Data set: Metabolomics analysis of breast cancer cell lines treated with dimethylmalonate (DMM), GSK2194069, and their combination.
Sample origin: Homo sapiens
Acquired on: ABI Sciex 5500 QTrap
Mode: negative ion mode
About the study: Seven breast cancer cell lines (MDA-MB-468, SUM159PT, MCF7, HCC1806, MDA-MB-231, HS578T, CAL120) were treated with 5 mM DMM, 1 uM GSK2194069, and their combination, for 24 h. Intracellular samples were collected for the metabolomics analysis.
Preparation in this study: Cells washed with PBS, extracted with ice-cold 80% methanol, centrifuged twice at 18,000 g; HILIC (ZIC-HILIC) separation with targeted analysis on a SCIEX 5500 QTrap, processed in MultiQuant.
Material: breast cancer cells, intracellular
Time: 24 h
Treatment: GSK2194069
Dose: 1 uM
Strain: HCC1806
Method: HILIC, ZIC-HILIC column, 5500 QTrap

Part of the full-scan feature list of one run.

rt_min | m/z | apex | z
0.77 | 227.202 | 2.0e3 | -
0.84 | 253.217 | 1.6e3 | -
1.31 | 269.249 | 1.5e4 | -
1.36 | 253.217 | 4.1e4 | -
1.37 | 227.202 | 1.4e4 | -
1.39 | 255.230 | 2.0e5 | -
1.64 | 78.960 | 1.3e3 | -
1.66 | 93.035 | 5.6e4 | -
1.66 | 195.045 | 3.4e4 | -
1.66 | 78.960 | 1.4e3 | -
1.93 | 78.960 | 6.1e2 | -
2.59 | 59.014 | 8.6e5 | -
2.74 | 44.998 | 1.8e6 | -
2.74 | 93.035 | 2.0e5 | -
2.74 | 195.045 | 1.2e5 | -
2.76 | 73.030 | 9.4e5 | -
2.76 | 88.052 | 6.4e5 | -
2.84 | 78.960 | 1.8e3 | -
2.85 | 78.960 | 1.9e3 | -
3.10 | 71.014 | 2.3e5 | -
3.10 | 87.009 | 1.6e5 | -
3.27 | 78.960 | 6.1e2 | -
3.82 | 147.045 | 4.2e5 | -
4.03 | 78.960 | 1.4e3 | -
4.06 | 78.960 | 1.8e3 | -
4.10 | 78.960 | 1.9e3 | -
4.16 | 78.960 | 1.5e3 | -
4.18 | 87.009 | 1.2e3 | -
4.19 | 78.960 | 1.8e3 | -
4.35 | 78.960 | 1.4e3 | -
4.39 | 78.960 | 1.9e3 | -
4.44 | 78.960 | 2.0e2 | -
4.52 | 78.960 | 9.0e3 | -
4.74 | 78.960 | 1.3e5 | -
4.78 | 78.960 | 1.2e5 | -
4.80 | 408.011 | 9.7e3 | -
4.81 | 78.960 | 1.2e5 | -
4.85 | 78.960 | 9.3e4 | -
4.88 | 78.960 | 6.6e4 | -
4.91 | 78.960 | 4.7e4 | -
4.92 | 408.011 | 3.3e3 | -
4.93 | 120.012 | 2.5e4 | -
4.99 | 78.960 | 1.0e4 | -
5.01 | 78.960 | 8.8e3 | -
5.05 | 408.011 | 1.6e3 | -
5.23 | 408.011 | 8.4e2 | -
5.27 | 78.960 | 1.7e3 | -
5.34 | 78.960 | 4.3e3 | -
5.37 | 78.960 | 5.6e3 | -
5.39 | 408.011 | 2.9e3 | -
5.40 | 78.960 | 1.2e4 | -
5.44 | 78.960 | 1.8e4 | -
5.45 | 78.960 | 2.6e4 | -
5.47 | 78.960 | 3.3e4 | -
5.49 | 408.011 | 1.9e4 | -
5.49 | 87.009 | 6.4e3 | -
5.51 | 78.960 | 5.2e4 | -
5.52 | 78.960 | 6.3e4 | -
5.56 | 78.960 | 8.6e4 | -
5.56 | 408.011 | 4.1e4 | -
5.59 | 78.960 | 8.1e4 | -
5.61 | 78.960 | 8.3e4 | -
5.61 | 408.011 | 3.0e4 | -
5.62 | 78.960 | 7.2e4 | -
5.62 | 408.011 | 3.1e4 | -
5.66 | 408.011 | 2.1e4 | -
5.68 | 78.960 | 3.8e4 | -
5.68 | 99.009 | 3.7e3 | -
5.71 | 78.960 | 3.3e4 | -
5.77 | 78.960 | 1.2e4 | -
5.82 | 78.960 | 6.6e3 | -
5.82 | 78.960 | 2.1e3 | -
5.84 | 408.011 | 2.0e3 | -
5.86 | 408.011 | 2.2e3 | -
5.88 | 78.960 | 3.7e3 | -
5.91 | 78.960 | 3.2e3 | -
5.93 | 78.960 | 2.3e3 | -
6.10 | 272.900 | 3.0e5 | -
6.10 | 408.011 | 4.1e3 | -
6.12 | 78.960 | 2.8e4 | -
6.16 | 88.040 | 2.6e5 | -
6.18 | 78.960 | 2.4e4 | -
6.20 | 78.960 | 1.6e4 | -
6.20 | 408.011 | 4.9e3 | -
6.28 | 78.960 | 7.0e4 | -
6.30 | 88.040 | 1.6e6 | -
6.31 | 408.011 | 3.5e4 | -
6.35 | 88.040 | 1.5e6 | -
6.35 | 78.960 | 1.1e5 | -
6.35 | 408.011 | 3.8e4 | -
6.37 | 102.056 | 7.8e6 | -
6.37 | 128.035 | 3.1e6 | -
6.39 | 88.040 | 1.2e6 | -
6.39 | 78.960 | 9.5e4 | -
6.41 | 408.011 | 3.2e4 | -
6.45 | 79.957 | 4.0e6 | -
6.45 | 408.011 | 1.9e4 | -
6.48 | 78.960 | 3.7e4 | -
6.59 | 78.960 | 9.4e3 | -
6.61 | 88.040 | 1.4e6 | -
6.62 | 115.004 | 3.6e5 | -
6.62 | 78.960 | 4.9e3 | -
6.62 | 78.960 | 2.4e3 | -
6.62 | 408.011 | 2.0e3 | -
6.66 | 88.040 | 1.4e6 | -
6.68 | 78.960 | 3.6e3 | -
6.70 | 115.004 | 3.1e5 | -
6.72 | 71.014 | 4.0e4 | -
6.72 | 78.960 | 2.7e3 | -
6.74 | 74.007 | 2.6e3 | -
6.83 | 71.014 | 2.6e4 | -
6.83 | 78.960 | 2.8e3 | -
6.83 | 408.011 | 1.1e3 | -
6.85 | 99.009 | 4.4e4 | -
6.87 | 73.033 | 3.5e5 | -
6.90 | 102.056 | 9.1e4 | -
6.91 | 78.960 | 3.2e3 | -
6.99 | 78.960 | 1.7e3 | -
7.12 | 78.960 | 2.9e3 | -
7.15 | 120.012 | 1.1e4 | -
7.17 | 74.007 | 3.8e3 | -
7.20 | 408.011 | 4.9e2 | -
7.28 | 115.004 | 3.4e5 | -
7.28 | 78.960 | 2.3e3 | -
7.32 | 408.011 | 1.2e3 | -
7.36 | 78.960 | 1.6e3 | -
7.47 | 115.004 | 4.0e6 | -
7.47 | 71.014 | 1.6e6 | -
7.47 | 71.014 | 3.4e5 | -
7.53 | 99.009 | 3.0e3 | -
7.53 | 78.960 | 1.2e3 | -
7.56 | 408.011 | 7.4e2 | -
7.79 | 78.960 | 2.9e3 | -
7.81 | 408.011 | 1.1e4 | -
7.90 | 408.011 | 5.9e4 | -
7.90 | 78.960 | 4.4e3 | -
7.97 | 408.011 | 7.3e4 | -
7.97 | 426.020 | 3.9e4 | -
7.97 | 78.960 | 6.2e3 | -
7.99 | 408.011 | 6.4e4 | -
8.08 | 78.960 | 4.5e3 | -
8.12 | 408.011 | 1.6e4 | -
8.20 | 99.009 | 2.5e3 | -
8.31 | 78.960 | 1.5e3 | -
8.37 | 78.960 | 4.3e3 | -
8.65 | 78.960 | 1.2e3 | -
8.72 | 173.009 | 5.0e5 | -
8.74 | 111.009 | 5.4e6 | -
8.80 | 78.960 | 2.3e3 | -
8.88 | 408.011 | 6.1e2 | -
9.00 | 408.011 | 1.2e3 | -
9.01 | 78.960 | 1.8e3 | -
9.05 | 78.960 | 9.8e2 | -
9.18 | 408.011 | 4.2e2 | -
9.28 | 78.960 | 6.6e2 | -
12.95 | 156.078 | 8.0e4 | -
12.97 | 131.083 | 1.3e6 | -
15.58 | 173.009 | 7.1e3 | -
